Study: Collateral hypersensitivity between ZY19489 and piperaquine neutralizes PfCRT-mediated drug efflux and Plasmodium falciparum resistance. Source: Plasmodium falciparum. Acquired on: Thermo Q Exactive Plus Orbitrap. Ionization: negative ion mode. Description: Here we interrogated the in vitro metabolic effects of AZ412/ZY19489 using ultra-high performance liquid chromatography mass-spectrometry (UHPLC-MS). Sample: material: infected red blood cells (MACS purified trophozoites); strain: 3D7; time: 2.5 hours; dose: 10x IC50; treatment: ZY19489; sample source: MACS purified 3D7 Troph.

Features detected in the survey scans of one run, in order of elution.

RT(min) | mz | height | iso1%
7.55 | 178.973 | 4.5e5 | -
7.55 | 155.002 | 3.2e5 | -
7.55 | 105.017 | 8.8e4 | -
7.55 | 196.026 | 5.7e4 | -
7.55 | 190.053 | 5.6e4 | 24
7.55 | 112.986 | 5.5e4 | -
7.56 | 127.002 | 1.6e5 | -
7.56 | 101.025 | 1.0e5 | -
7.56 | 228.197 | 6.1e4 | -
7.56 | 133.032 | 5.6e4 | -
7.57 | 223.020 | 7.5e4 | -
7.59 | 429.059 | 1.8e5 | 10
7.59 | 159.011 | 6.2e4 | -
7.61 | 272.089 | 1.7e5 | 11
7.61 | 116.973 | 9.6e4 | -
7.62 | 154.929 | 2.7e5 | -
7.62 | 177.041 | 2.7e5 | 7
7.62 | 156.926 | 9.3e4 | -
7.63 | 135.895 | 9.3e4 | -
7.63 | 216.093 | 7.7e4 | -
7.63 | 218.090 | 5.6e4 | -
7.64 | 134.944 | 3.3e5 | -
7.64 | 136.892 | 2.6e5 | -
7.65 | 201.802 | 1.3e5 | -
7.65 | 193.816 | 6.6e4 | -
7.65 | 234.803 | 6.2e4 | -
7.66 | 236.800 | 6.1e4 | -
7.69 | 204.092 | 2.4e5 | -
7.69 | 387.011 | 1.3e5 | 10
7.71 | 420.228 | 7.6e4 | -
7.71 | 346.993 | 7.3e4 | -
7.72 | 229.012 | 2.5e5 | 7
7.73 | 418.231 | 6.4e4 | -
7.75 | 144.035 | 1.6e5 | -
7.75 | 253.102 | 1.1e5 | -
7.75 | 255.099 | 1.0e5 | -
7.76 | 146.033 | 1.1e5 | -
7.76 | 364.165 | 1.0e5 | -
7.76 | 362.168 | 7.3e4 | -
7.76 | 262.122 | 5.6e4 | -
7.78 | 260.155 | 1.9e5 | 14
7.79 | 117.020 | 1.7e5 | -
7.79 | 203.099 | 1.3e5 | -
7.79 | 272.156 | 1.3e5 | 13
7.79 | 116.036 | 1.1e5 | -
7.79 | 144.870 | 8.0e4 | -
7.79 | 142.051 | 7.6e4 | -
7.79 | 145.051 | 6.3e4 | -
7.79 | 131.035 | 6.0e4 | -
7.79 | 194.096 | 5.7e4 | -
7.80 | 201.102 | 1.9e5 | -
7.80 | 92.928 | 1.8e5 | -
7.80 | 146.867 | 7.9e4 | -
7.80 | 158.083 | 7.4e4 | -
7.80 | 187.098 | 6.3e4 | -
7.81 | 144.067 | 1.5e5 | -
7.81 | 94.925 | 1.2e5 | -
7.82 | 233.078 | 8.1e4 | -
7.83 | 157.026 | 6.2e4 | -
7.84 | 203.068 | 6.6e4 | -
7.85 | 136.027 | 3.6e5 | -
7.85 | 125.001 | 1.5e5 | -
7.85 | 126.998 | 5.6e4 | -
7.86 | 149.043 | 1.0e5 | -
7.86 | 225.037 | 5.5e4 | -
7.87 | 179.056 | 3.5e5 | 7
7.87 | 114.025 | 2.5e5 | -
7.87 | 180.034 | 1.2e5 | -
7.87 | 183.026 | 6.9e4 | -
7.87 | 213.005 | 5.6e4 | -
7.88 | 201.038 | 4.8e5 | 7
7.88 | 134.031 | 3.6e5 | -
7.88 | 178.038 | 2.8e5 | -
7.88 | 119.035 | 2.5e5 | -
7.88 | 132.035 | 1.3e5 | -
7.88 | 161.024 | 1.0e5 | -
7.89 | 133.032 | 5.0e5 | 4
7.89 | 171.028 | 4.6e5 | 10
7.89 | 146.983 | 4.2e5 | -
7.89 | 190.053 | 1.6e5 | 10
7.89 | 148.980 | 1.4e5 | -
7.89 | 189.058 | 1.1e5 | -
7.89 | 205.031 | 6.7e4 | -
7.90 | 157.012 | 9.3e4 | -
7.90 | 202.039 | 8.4e4 | -
7.90 | 177.039 | 6.8e4 | -
7.92 | 228.965 | 9.8e4 | -
7.93 | 268.984 | 7.4e4 | -
7.96 | 164.012 | 2.2e5 | -
7.96 | 166.009 | 8.2e4 | -
7.96 | 209.059 | 6.9e4 | -
7.97 | 126.020 | 1.1e5 | -
7.97 | 185.994 | 9.7e4 | -
7.97 | 210.039 | 6.6e4 | -
8.03 | 264.138 | 1.2e5 | 14
8.04 | 116.973 | 1.5e5 | -
8.04 | 155.012 | 1.2e5 | -
8.04 | 154.015 | 8.0e4 | -
8.05 | 152.019 | 2.8e5 | -
8.05 | 140.994 | 9.6e4 | -
